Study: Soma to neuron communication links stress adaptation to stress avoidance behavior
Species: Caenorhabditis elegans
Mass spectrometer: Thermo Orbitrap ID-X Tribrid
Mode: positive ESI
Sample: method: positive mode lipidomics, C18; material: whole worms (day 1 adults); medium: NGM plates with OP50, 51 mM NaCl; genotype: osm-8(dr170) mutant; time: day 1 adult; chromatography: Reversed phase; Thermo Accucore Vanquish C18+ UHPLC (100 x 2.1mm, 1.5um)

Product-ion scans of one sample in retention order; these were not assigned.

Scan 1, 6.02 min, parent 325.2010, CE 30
52.988|53 123.080|100 132.128|59 139.832|60 169.086|78

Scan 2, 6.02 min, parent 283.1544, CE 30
97.065|74 109.102|86 123.080|100 145.831|65 240.059|81

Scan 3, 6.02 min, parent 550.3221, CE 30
109.103|92 203.912|96 302.927|100 444.903|100

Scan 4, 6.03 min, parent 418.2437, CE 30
51.446|26 59.060|54 62.277|27 88.112|100 118.553|22 229.033|30

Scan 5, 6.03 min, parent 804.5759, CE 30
120.058|8 123.117|10 166.159|25 184.073|100 185.077|5 202.108|11 216.124|13 284.186|3 285.182|4 367.260|17 403.239|3 732.513|12 768.492|61 769.494|11

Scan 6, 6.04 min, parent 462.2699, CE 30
71.980|41 88.112|100 102.127|67 123.080|36 137.060|36 139.110|42 286.797|36 303.301|43 316.799|41

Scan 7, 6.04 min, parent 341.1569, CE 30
59.925|83 129.132|91 140.091|100 170.848|83

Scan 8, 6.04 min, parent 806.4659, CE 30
120.057|13 123.117|17 166.159|39 184.073|100 185.077|7 216.124|16 367.258|31 368.262|7 623.466|30 732.516|15 747.464|12 768.490|49 769.494|10 770.491|68

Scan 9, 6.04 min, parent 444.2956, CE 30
88.112|100 102.128|69 119.133|61 264.954|50 270.140|54

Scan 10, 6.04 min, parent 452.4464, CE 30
50.998|24 59.060|36 127.167|25 133.086|43 352.359|36 402.352|26 452.449|100

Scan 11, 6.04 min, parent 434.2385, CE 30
74.096|53 88.112|100 97.064|60 109.892|26 247.186|27 383.355|30

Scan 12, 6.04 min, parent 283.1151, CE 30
61.947|96 90.892|96 130.844|97 283.114|100

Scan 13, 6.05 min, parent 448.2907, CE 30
88.112|100 97.064|15 113.059|15 119.084|11

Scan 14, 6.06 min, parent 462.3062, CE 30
54.928|53 59.060|76 86.963|42 88.111|92 97.065|55 102.128|100 113.059|47 123.080|57 305.276|42 314.168|45

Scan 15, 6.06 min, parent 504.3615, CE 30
59.060|36 88.112|100 102.127|27 347.174|100 403.241|35

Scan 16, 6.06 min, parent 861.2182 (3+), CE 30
184.074|40 184.170|32 202.108|39 216.124|50 284.188|19 285.183|35 426.275|21 476.316|20 476.813|17 485.282|23 533.330|19 790.180|25 861.226|100 1142.732|18

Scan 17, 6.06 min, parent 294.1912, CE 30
55.870|85 58.428|95 62.777|100 86.000|89 141.490|100 288.892|90

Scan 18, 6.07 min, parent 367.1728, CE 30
56.560|94 67.986|79 100.344|88 100.856|85 367.175|100

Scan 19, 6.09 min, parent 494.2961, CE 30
79.971|77 92.932|78 101.060|72 219.790|80 246.861|98 369.753|79 377.669|100

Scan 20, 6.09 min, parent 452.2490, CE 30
67.082|42 89.060|50 101.013|46 124.014|45 133.086|100 239.150|55 250.076|47

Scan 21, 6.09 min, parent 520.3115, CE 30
59.014|48 59.060|44 76.100|47 88.112|100 99.044|53 102.128|85 169.087|53 171.815|49 279.910|45 294.137|54 298.804|46 358.715|52 400.301|52 471.433|52

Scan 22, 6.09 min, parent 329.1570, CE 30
67.654|76 68.854|76 73.147|82 77.250|100 96.679|83 179.413|84 180.071|98 183.063|85 241.550|96

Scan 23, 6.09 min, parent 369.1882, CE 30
134.850|94 148.156|100 192.901|98 335.998|99 344.342|91

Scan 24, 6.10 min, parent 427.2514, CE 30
59.060|24 88.112|39 345.168|23 414.195|27 427.250|100

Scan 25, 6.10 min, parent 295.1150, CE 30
113.060|20 123.081|25 273.953|19 295.117|100

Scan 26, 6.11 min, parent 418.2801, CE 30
59.060|43 70.970|25 74.096|55 88.112|100 102.127|53

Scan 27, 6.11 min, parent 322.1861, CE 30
54.630|78 58.801|83 63.106|87 70.246|79 73.417|71 85.471|83 90.193|79 107.703|100 188.097|75 265.214|72 309.318|87 311.518|77

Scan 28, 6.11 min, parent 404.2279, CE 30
59.060|24 74.096|27 88.112|100 296.682|26

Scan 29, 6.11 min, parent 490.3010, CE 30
88.112|100 129.032|22 150.807|28 195.958|28 218.086|28

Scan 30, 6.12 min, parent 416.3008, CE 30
59.061|40 88.112|100 99.068|27 119.087|28

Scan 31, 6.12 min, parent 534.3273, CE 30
59.061|99 85.117|100 88.112|100 102.127|78 144.852|75 212.177|81 331.730|75

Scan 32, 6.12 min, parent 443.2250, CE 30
59.061|100 117.069|50 176.030|50 351.917|58

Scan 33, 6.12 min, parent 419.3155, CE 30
57.070|60 59.061|65 71.086|83 85.101|69 149.024|100 204.238|32 389.280|35

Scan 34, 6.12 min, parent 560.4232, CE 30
102.128|100 103.452|30 173.178|33 179.778|26 212.347|28 313.008|31

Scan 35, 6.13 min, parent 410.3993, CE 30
62.060|90 88.112|100 107.131|51 182.201|55 311.292|54 410.393|56

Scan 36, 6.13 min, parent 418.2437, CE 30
69.732|33 88.112|100 99.054|29 106.593|35

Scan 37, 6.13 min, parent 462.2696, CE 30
59.060|64 88.112|100 102.128|80 328.706|41 330.740|42 373.762|35 416.979|43

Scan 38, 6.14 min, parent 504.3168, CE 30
61.953|34 80.387|33 88.112|100 91.698|32 123.080|49

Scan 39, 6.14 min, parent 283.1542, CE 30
104.992|100 110.503|66 110.825|71 232.512|74

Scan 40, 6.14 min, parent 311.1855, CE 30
56.391|92 68.281|81 85.371|88 123.080|100 155.937|80 193.123|97 249.388|79

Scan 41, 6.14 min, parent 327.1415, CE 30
88.112|10 212.957|8 214.225|7 284.294|100 285.299|29

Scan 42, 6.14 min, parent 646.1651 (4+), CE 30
187.463|20 202.107|42 208.572|19 216.123|51 284.186|23 391.745|31 476.312|25 646.167|100 1424.143|24

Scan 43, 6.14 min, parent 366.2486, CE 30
66.562|100 88.112|93 339.673|74

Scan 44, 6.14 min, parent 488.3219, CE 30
59.060|56 88.112|100 102.979|29 244.750|38

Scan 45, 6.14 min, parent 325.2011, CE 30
58.901|100 102.038|87 253.189|84 270.988|92

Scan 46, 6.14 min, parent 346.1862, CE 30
73.041|51 88.112|100 102.127|55

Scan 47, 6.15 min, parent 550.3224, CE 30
84.700|82 88.112|100 88.350|86 205.650|79 253.952|79

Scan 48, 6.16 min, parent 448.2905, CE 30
59.060|14 88.112|100 114.016|12

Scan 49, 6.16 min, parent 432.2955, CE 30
74.096|29 88.112|100 169.084|13 266.065|14

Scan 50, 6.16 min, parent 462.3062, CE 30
59.060|56 67.923|39 88.112|100 97.065|52 102.128|62 218.893|35 456.872|44

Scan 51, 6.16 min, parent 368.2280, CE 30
81.000|84 86.060|72 330.888|100

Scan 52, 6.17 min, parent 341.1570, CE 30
57.593|37 74.141|55 91.847|39 101.491|40 102.912|41 138.409|45 205.151|43 241.592|50 341.156|100

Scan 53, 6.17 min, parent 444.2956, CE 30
88.112|100 102.128|47 174.967|35 250.952|33 259.736|35 400.745|35

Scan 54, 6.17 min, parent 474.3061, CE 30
76.606|28 88.112|100 115.937|26

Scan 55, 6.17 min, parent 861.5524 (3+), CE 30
184.169|21 202.107|22 216.123|40 285.183|16 325.723|9 476.316|10 485.286|11 617.906|10 675.425|8 723.144|8 790.180|8 861.554|100 1142.720|9 1143.234|9

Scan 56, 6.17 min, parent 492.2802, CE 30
59.061|32 88.112|64 99.043|26 102.128|100 141.091|26 363.173|41

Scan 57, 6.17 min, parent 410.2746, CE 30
83.181|80 87.191|83 123.081|100 367.965|85

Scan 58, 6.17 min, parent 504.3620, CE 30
59.060|75 88.112|100 242.142|33 469.488|31

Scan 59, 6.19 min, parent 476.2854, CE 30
59.060|60 88.112|100 101.455|34 102.129|34

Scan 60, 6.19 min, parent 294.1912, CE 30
118.845|100 141.763|89 167.665|85 221.116|95
